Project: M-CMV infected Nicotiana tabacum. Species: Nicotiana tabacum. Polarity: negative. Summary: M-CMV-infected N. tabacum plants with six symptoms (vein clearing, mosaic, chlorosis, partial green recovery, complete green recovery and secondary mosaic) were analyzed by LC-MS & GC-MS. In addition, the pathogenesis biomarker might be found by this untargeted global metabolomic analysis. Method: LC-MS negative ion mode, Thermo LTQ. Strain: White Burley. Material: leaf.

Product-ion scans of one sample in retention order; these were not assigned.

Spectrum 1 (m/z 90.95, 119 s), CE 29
70.98 (1), 71.91 (1), 90.78 (100)

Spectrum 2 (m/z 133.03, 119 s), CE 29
114.88 (6), 132.95 (100)

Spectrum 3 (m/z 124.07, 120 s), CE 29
61.69 (100), 78.54 (5), 79.68 (75), 91.62 (5), 92.90 (2), 103.82 (5), 104.84 (12), 105.87 (2), 123.76 (26)

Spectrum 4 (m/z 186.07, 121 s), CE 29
89.95 (1), 92.92 (1), 122.98 (2), 124.89 (100), 126.06 (7), 140.99 (2), 142.10 (1), 146.90 (1), 147.87 (2), 165.99 (2), 166.99 (6), 167.88 (4), 169.03 (4), 186.05 (10)

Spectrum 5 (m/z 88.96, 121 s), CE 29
74.75 (1), 88.73 (100)

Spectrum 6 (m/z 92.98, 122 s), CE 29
60.07 (1), 60.97 (1), 61.90 (1), 92.81 (100)

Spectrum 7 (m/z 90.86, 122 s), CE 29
58.97 (1), 59.93 (1), 90.75 (100)

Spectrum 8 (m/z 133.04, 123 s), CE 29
114.87 (5), 132.94 (100)

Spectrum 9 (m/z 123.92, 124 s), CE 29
59.87 (6), 61.72 (100), 78.99 (10), 79.71 (74), 91.88 (5), 92.88 (3), 104.01 (2), 104.81 (11), 105.94 (3), 123.87 (40)

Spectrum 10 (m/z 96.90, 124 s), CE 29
52.64 (3), 96.71 (100)

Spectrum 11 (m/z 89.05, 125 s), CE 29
74.88 (1), 88.80 (100)

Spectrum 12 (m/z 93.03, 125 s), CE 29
60.90 (1), 92.89 (100)

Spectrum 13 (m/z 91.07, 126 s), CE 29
59.91 (1), 72.93 (1), 90.76 (100)

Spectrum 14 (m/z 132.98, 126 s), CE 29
100.91 (1), 114.93 (5), 132.96 (100)

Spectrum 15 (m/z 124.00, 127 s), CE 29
59.80 (4), 61.67 (100), 78.26 (2), 79.65 (80), 91.77 (2), 92.88 (3), 103.89 (5), 104.82 (10), 105.71 (4), 123.79 (34)

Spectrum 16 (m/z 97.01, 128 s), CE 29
52.70 (3), 96.72 (100)

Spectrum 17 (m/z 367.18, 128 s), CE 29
172.93 (3), 190.86 (100), 191.97 (7), 192.87 (6)

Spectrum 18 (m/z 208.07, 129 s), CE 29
119.06 (5), 120.02 (20), 121.02 (9), 144.92 (4), 145.91 (7), 147.05 (1), 163.01 (2), 164.00 (100), 176.92 (1), 189.18 (4), 189.95 (6), 191.01 (1), 208.02 (6)

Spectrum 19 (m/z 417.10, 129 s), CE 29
208.02 (100)

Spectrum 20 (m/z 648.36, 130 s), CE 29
303.04 (1), 438.26 (18), 439.25 (100), 440.27 (37), 441.21 (2), 454.00 (1), 455.27 (3), 456.21 (4), 456.96 (3), 457.72 (2)

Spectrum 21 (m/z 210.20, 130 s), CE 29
119.94 (14), 120.86 (21), 121.88 (8), 145.99 (7), 147.01 (8), 148.07 (2), 162.98 (2), 164.21 (29), 165.02 (100), 166.04 (6), 177.90 (2), 189.94 (4), 191.01 (9), 192.07 (3)

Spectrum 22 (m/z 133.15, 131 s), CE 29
86.91 (1), 87.88 (1), 100.87 (1), 104.97 (1), 114.68 (10), 115.85 (1), 132.80 (100)

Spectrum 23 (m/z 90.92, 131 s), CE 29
70.92 (1), 88.87 (1), 90.77 (100)

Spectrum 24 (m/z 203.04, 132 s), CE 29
115.82 (26), 116.80 (2), 141.98 (12), 156.99 (11), 159.00 (100), 160.07 (10), 173.01 (3), 185.04 (1), 185.96 (10), 202.87 (4)

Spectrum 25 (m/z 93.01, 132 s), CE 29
59.96 (1), 61.92 (1), 72.94 (1), 92.81 (100)

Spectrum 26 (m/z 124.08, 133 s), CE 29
59.78 (2), 61.70 (100), 79.48 (82), 91.04 (1), 91.98 (6), 92.80 (4), 103.86 (3), 104.91 (18), 106.04 (3), 120.68 (1), 123.95 (32)

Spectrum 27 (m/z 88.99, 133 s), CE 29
58.91 (1), 74.74 (1), 86.08 (1), 88.78 (100)

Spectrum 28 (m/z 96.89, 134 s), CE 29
52.69 (3), 78.89 (1), 96.75 (100)

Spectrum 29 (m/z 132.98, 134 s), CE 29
86.86 (1), 114.73 (6), 132.90 (100)

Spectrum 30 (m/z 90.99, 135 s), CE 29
89.89 (14), 90.91 (100)
